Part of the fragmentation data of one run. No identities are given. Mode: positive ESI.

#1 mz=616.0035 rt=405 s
102.0663 15
117.0898 6
124.0796 17
131.0699 5
133.0853 79
134.0883 5
144.0760 28
146.0929 15
155.0983 17
166.0900 39
168.1075 7
177.1121 52
188.1030 29
199.1251 14
210.1159 23
221.1382 23
232.1290 18
235.7918 4
243.1506 10
254.1424 15
265.1643 8
276.1551 8
287.1699 6
301.8429 6
608.6821 5
614.0032 5
614.3548 18
616.0095 100

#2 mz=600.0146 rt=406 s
102.0659 25
103.0382 7
117.0906 6
124.0799 26
131.0695 6
133.0850 100
144.0762 42
146.0922 14
155.0984 26
166.0897 50
168.1069 9
175.0958 6
177.1121 62
178.1152 6
188.1025 41
199.1259 21
210.1162 24
221.1385 38
232.1284 13
243.1504 11
254.1420 15
257.8157 6
265.1641 20
276.1563 14
301.8419 9
309.1900 10
353.2158 8
437.2357 6

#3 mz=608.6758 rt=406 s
102.0660 28
111.0714 4
113.0588 3
117.0904 5
124.0796 34
131.0695 6
133.0850 100
134.0890 6
144.0771 5
146.0929 23
155.0983 36
166.0895 6
168.1071 10
175.0961 5
177.1120 74
178.1162 3
188.1024 5
190.1203 6
199.1251 32
210.1167 4
219.1221 3
221.1384 40
243.1516 24
254.1439 4
265.1642 21
287.1774 4
309.1907 7
353.2159 2

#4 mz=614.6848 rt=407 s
102.0661 23
117.0902 5
124.0794 19
131.0701 6
133.0851 100
134.0894 7
144.0762 34
146.0926 14
155.0987 23
166.0899 36
168.1066 8
175.0969 4
177.1123 63
178.1146 7
188.1035 30
199.1254 14
210.1151 18
212.1331 4
221.1383 34
232.1288 20
243.1506 15
254.1424 17
265.1639 13
276.1550 10
287.1672 7
298.1687 7
309.1906 5
614.6935 7

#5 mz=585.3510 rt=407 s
102.0670 26
116.0692 10
123.0594 16
124.0800 25
133.0849 100
134.0875 22
144.0794 19
145.0737 13
146.0926 28
155.0985 41
166.0886 16
167.0847 11
168.1061 31
177.1118 90
188.1032 11
199.1273 15
210.1189 19
221.1362 45
232.1299 29
265.1639 21
303.0999 28
304.1024 11
321.1281 13
325.1247 52
326.1279 14
488.7704 11
568.6215 12
582.3406 10

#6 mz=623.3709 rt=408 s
102.0663 24
113.0582 3
117.0895 7
124.0795 35
131.0698 6
133.0853 100
134.0881 5
144.0768 6
146.0930 20
155.0982 40
166.0903 6
168.1072 12
175.0968 5
177.1120 70
178.1160 3
188.1023 5
190.1200 6
199.1250 27
210.1171 5
212.1326 3
221.1384 39
232.1298 3
243.1512 21
265.1645 25
287.1786 6
309.1895 9
353.2172 4
623.3625 3

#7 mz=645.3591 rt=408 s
102.0662 20
117.0900 9
124.0801 22
131.0705 7
133.0851 100
144.0760 41
146.0936 21
155.0988 17
166.0904 45
168.1073 6
177.1119 65
188.1029 42
190.1201 7
199.1250 17
210.1162 27
221.1387 34
232.1300 25
243.1512 12
254.1416 26
257.8167 5
265.1647 13
276.1561 11
301.8437 6
309.1911 7
316.8529 6
643.3538 6
643.7083 21
645.3597 99

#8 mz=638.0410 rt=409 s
102.0662 25
111.0720 3
117.0900 7
124.0800 28
131.0692 6
133.0852 100
134.0884 4
144.0759 8
146.0932 20
155.0985 36
166.0905 8
168.1063 10
175.0972 5
177.1120 64
178.1155 3
188.1027 7
190.1205 5
199.1254 31
210.1162 5
221.1382 41
232.1291 5
243.1513 19
254.1424 5
265.1648 17
276.1560 3
287.1777 5
309.1902 7
638.0392 3

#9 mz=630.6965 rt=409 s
102.0667 23
103.0381 8
117.0895 16
124.0795 31
133.0852 100
144.0758 34
146.0932 20
151.0653 6
155.0987 23
166.0901 36
175.0969 8
177.1121 75
188.1023 23
199.1248 20
210.1170 24
221.1378 37
232.1291 14
243.1500 11
254.1418 12
265.1650 14
276.1564 11
287.1693 6
298.1681 10
301.8435 6
309.1917 6
331.1982 6
353.2176 5
629.0317 7

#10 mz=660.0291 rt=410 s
102.0664 22
117.0902 14
124.0802 20
131.0688 6
133.0851 100
134.0884 6
144.0762 42
146.0929 21
155.0985 16
166.0899 45
168.1063 10
177.1125 71
178.1157 6
188.1031 36
199.1251 14
210.1159 33
221.1383 35
232.1288 22
243.1506 12
254.1427 20
265.1648 11
276.1557 10
287.1698 8
298.1687 6
301.8416 6
309.1894 7
658.3837 11
660.0358 83

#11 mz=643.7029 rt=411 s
102.0666 25
103.0375 9
117.0901 7
124.0795 28
131.0692 11
133.0852 100
134.0880 8
144.0773 25
146.0936 21
155.0989 22
166.0893 40
168.1065 11
177.1116 58
178.1168 5
188.1031 36
199.1252 20
210.1163 19
221.1389 33
232.1291 17
243.1500 16
254.1428 19
265.1636 12
276.1566 13
287.1703 8
298.1672 6
320.1816 5
353.2173 5
643.7111 5

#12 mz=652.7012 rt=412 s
102.0664 25
113.0587 3
117.0900 8
124.0796 33
131.0693 7
133.0850 100
134.0889 4
144.0762 6
146.0936 20
155.0985 44
166.0898 6
168.1071 9
175.0956 5
177.1123 76
178.1154 3
188.1027 5
190.1197 8
199.1253 30
210.1167 3
212.1331 3
221.1385 42
222.1415 4
232.1293 5
243.1521 23
265.1643 19
287.1772 8
309.1911 8
353.2158 4

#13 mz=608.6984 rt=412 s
102.0665 33
117.0890 11
124.0795 12
133.0852 70
146.0274 15
146.0939 22
155.0990 37
160.0417 7
166.0906 17
168.1078 11
177.1117 30
188.1029 22
198.1262 6
199.1242 18
210.1200 7
212.1324 7
221.1383 8
232.1281 9
239.1570 7
243.1515 11
267.1490 28
276.1535 7
309.1887 9
311.1405 100
312.1446 23
587.2599 91
588.2595 30
589.2675 8

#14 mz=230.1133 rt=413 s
99.0153 47
105.0321 94
107.0731 41
115.0592 44
116.9703 39
121.0107 100
124.0220 44
124.9665 48
125.0710 51
129.0702 41
131.0726 43
144.0804 57
146.0955 71
147.1027 47
154.0656 49
155.0027 63
155.0692 42
156.0799 59
160.1116 39
165.0672 70
181.0942 87
199.0879 45
199.1235 84
200.0945 59
202.0761 37
210.0923 67
227.1185 93
228.1203 47

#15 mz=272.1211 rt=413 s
111.9839 21
116.0484 16
117.0492 2
118.0640 2
120.0795 5
129.9950 3
138.9978 2
144.0439 100
145.0454 5
156.0783 2
168.0787 2
180.0795 2
210.0901 3
230.0954 3
260.1422 4

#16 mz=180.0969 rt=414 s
95.0476 4
97.9662 8
98.9851 3
99.9900 3
101.0020 12
102.0477 3
103.0531 64
104.0562 4
105.0422 11
108.0437 4
108.9884 4
109.0452 3
115.0532 4
116.0599 3
116.9701 4
117.0684 3
118.0637 3
119.0207 3
119.0729 5
120.0501 3
120.0799 100
121.0611 8
121.0835 14
128.0641 5
129.0216 4
136.0720 3
161.0457 3
167.9363 3

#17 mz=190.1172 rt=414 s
97.9685 22
98.9350 22
103.0528 68
104.9944 24
106.0623 23
107.0471 98
110.0580 55
116.9774 26
117.0739 23
118.9411 30
118.9982 31
119.0858 18
120.0791 100
128.0345 19
128.9371 89
132.0797 18
135.0675 25
136.1084 29
137.0803 21
139.0862 27
143.0364 24
146.9591 22
162.9536 19
163.0833 35
164.0831 26
164.1081 30
188.0712 22
188.1060 19

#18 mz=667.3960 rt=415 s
102.0666 33
117.0892 11
123.0575 6
124.0798 29
131.0701 6
133.0850 100
134.0891 8
144.0764 7
146.0925 19
155.0981 34
166.0904 10
168.1068 17
177.1119 83
188.1021 9
199.1255 43
210.1154 5
221.1370 37
232.1293 9
243.1517 34
254.1429 5
265.1657 16
282.1156 6
298.1685 7
304.0966 10
309.1887 9
382.1128 5
389.1501 13
663.4507 5

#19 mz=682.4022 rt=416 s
102.0663 28
113.0584 4
117.0910 7
124.0792 24
131.0692 6
133.0850 100
134.0878 7
144.0762 6
146.0934 28
155.0985 33
166.0906 10
168.1073 13
175.0966 5
177.1123 65
178.1150 6
188.1026 6
190.1195 9
199.1249 35
221.1382 42
232.1306 7
235.8131 4
243.1516 29
265.1652 19
287.1761 9
304.0960 7
309.1888 8
353.2164 5
435.1549 4

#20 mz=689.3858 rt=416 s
117.0903 8
124.0799 21
133.0853 70
144.0765 21
146.0921 15
155.0978 14
166.0894 25
168.1074 13
175.0965 7
177.1123 40
188.1040 21
199.1237 11
210.1173 21
221.1384 16
232.1293 24
243.1503 16
254.1424 13
257.8161 6
265.1649 8
276.1544 8
287.1693 7
298.1695 10
326.2428 100
327.2475 16
439.3271 42
440.3307 10
552.4111 17
689.3855 20

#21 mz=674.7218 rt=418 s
102.0668 26
117.0892 24
124.0793 47
130.0859 15
131.0721 20
133.0860 100
134.0913 14
140.0700 67
144.0759 32
146.0942 18
155.0996 23
166.0900 24
167.0864 13
168.1064 14
177.1121 56
199.1246 86
210.1161 31
219.1246 13
221.1379 27
228.1944 20
232.1288 30
243.1507 24
265.1423 14
265.1651 18
276.1564 13
309.1892 16
394.2975 14
451.1186 13

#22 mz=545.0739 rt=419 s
102.0662 43
111.0717 4
117.0902 5
124.0798 46
131.0697 5
133.0852 100
134.0888 4
144.0762 7
146.0931 33
155.0985 34
166.0900 9
168.1068 16
175.0958 3
177.1121 68
178.1154 4
188.1031 7
190.1202 7
199.1254 26
210.1162 5
212.1332 3
221.1385 33
232.1287 5
243.1518 13
254.1431 3
265.1647 14
279.8400 4
287.1761 3
309.1905 6

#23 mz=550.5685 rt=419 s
102.0662 38
111.0713 5
117.0903 7
124.0798 44
131.0695 6
133.0853 100
134.0882 5
144.0762 28
146.0930 34
155.0985 28
166.0900 34
168.1069 15
177.1123 66
188.1034 26
190.1199 5
199.1255 24
210.1164 15
212.1329 4
221.1385 27
232.1295 15
243.1499 14
254.1430 10
257.8163 5
265.1643 12
276.1545 6
287.1687 7
301.8438 4
309.1897 4

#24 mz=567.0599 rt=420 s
102.0664 39
111.0714 4
117.0898 6
124.0797 49
131.0693 5
133.0851 100
134.0889 4
144.0763 15
146.0932 31
155.0983 29
166.0895 19
168.1071 15
175.0961 4
177.1120 62
178.1154 4
188.1029 17
190.1199 6
199.1255 22
210.1163 11
221.1384 28
232.1291 13
235.7944 4
243.1516 11
254.1430 9
265.1647 11
276.1555 5
309.1898 6
567.0651 19

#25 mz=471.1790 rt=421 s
102.0659 18
122.0629 7
124.0776 15
133.0853 28
137.0602 10
138.0313 16
144.0777 18
155.1014 9
177.1129 25
182.0606 7
195.0629 23
199.1817 13
213.0735 30
216.1013 10
221.1401 8
227.1709 8
232.1298 11
240.1119 7
263.1066 7
281.0981 58
299.1104 28
300.1191 7
309.1667 7
325.0620 8
351.1754 7
367.1369 17
385.1485 28
471.1831 100

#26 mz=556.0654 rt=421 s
102.0663 39
111.0719 3
117.0902 6
124.0797 45
131.0691 5
133.0852 100
134.0890 4
144.0764 6
146.0932 31
155.0983 39
166.0905 7
168.1071 16
175.0966 4
177.1122 66
178.1157 4
188.1029 5
190.1199 8
199.1252 25
210.1161 4
212.1330 3
221.1383 32
232.1292 2
243.1515 15
254.1432 2
265.1649 15
279.8398 4
287.1760 4
309.1906 6

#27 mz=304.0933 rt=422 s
105.0323 25
105.0689 42
116.0666 23
120.0796 26
121.0271 26
121.0629 60
127.0319 23
134.9560 76
135.0282 34
136.9731 58
143.0599 47
144.0421 83
149.0567 22
151.0878 23
153.0424 54
153.0587 38
166.0632 46
166.0860 26
167.0709 46
168.0782 34
181.0861 33
198.0874 28
210.0539 24
214.0672 28
258.0582 100
285.0367 24
286.0501 41
301.1326 25

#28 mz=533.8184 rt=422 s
102.0662 45
117.0891 9
120.0787 5
124.0795 60
131.0689 6
133.0851 100
134.0896 6
144.0761 20
146.0268 5
146.0936 57
147.0996 6
155.0979 38
160.0435 7
166.0901 16
168.1060 20
177.1120 65
178.1147 6
188.1016 10
190.1205 12
199.1254 16
216.1005 7
221.1389 25
232.1305 7
243.1504 16
265.1664 13
279.8464 5
353.2194 6
474.6543 5

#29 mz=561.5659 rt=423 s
102.0661 38
117.0905 6
124.0800 42
131.0696 6
133.0851 100
134.0883 4
144.0765 15
146.0930 38
155.0984 45
166.0898 26
168.1070 21
175.0961 4
177.1124 73
178.1158 6
188.1034 16
190.1197 9
199.1252 28
210.1152 14
212.1324 4
221.1388 31
232.1291 11
243.1512 20
254.1428 10
265.1655 15
284.1284 5
287.1713 6
301.8428 4
309.1897 5

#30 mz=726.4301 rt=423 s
102.0669 17
117.0912 22
124.0788 24
131.0729 12
133.0852 100
144.0753 31
155.0986 42
166.0906 14
168.1077 12
177.1118 64
188.1031 16
199.1236 32
216.1017 14
219.1232 11
221.1386 28
243.1524 12
287.1748 11
306.1106 10
309.1900 16
406.2333 10
441.2958 31
441.3345 10
442.2969 24
464.1590 14
610.8828 12
685.4315 13
723.4170 11
723.7354 10

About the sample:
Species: Photorhabdus or Xenorhabdus
MS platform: impact
Preparation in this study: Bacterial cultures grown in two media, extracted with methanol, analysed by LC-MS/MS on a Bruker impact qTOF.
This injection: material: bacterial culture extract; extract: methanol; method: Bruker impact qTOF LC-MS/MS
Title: PhotoXeno Thai screen
MassIVE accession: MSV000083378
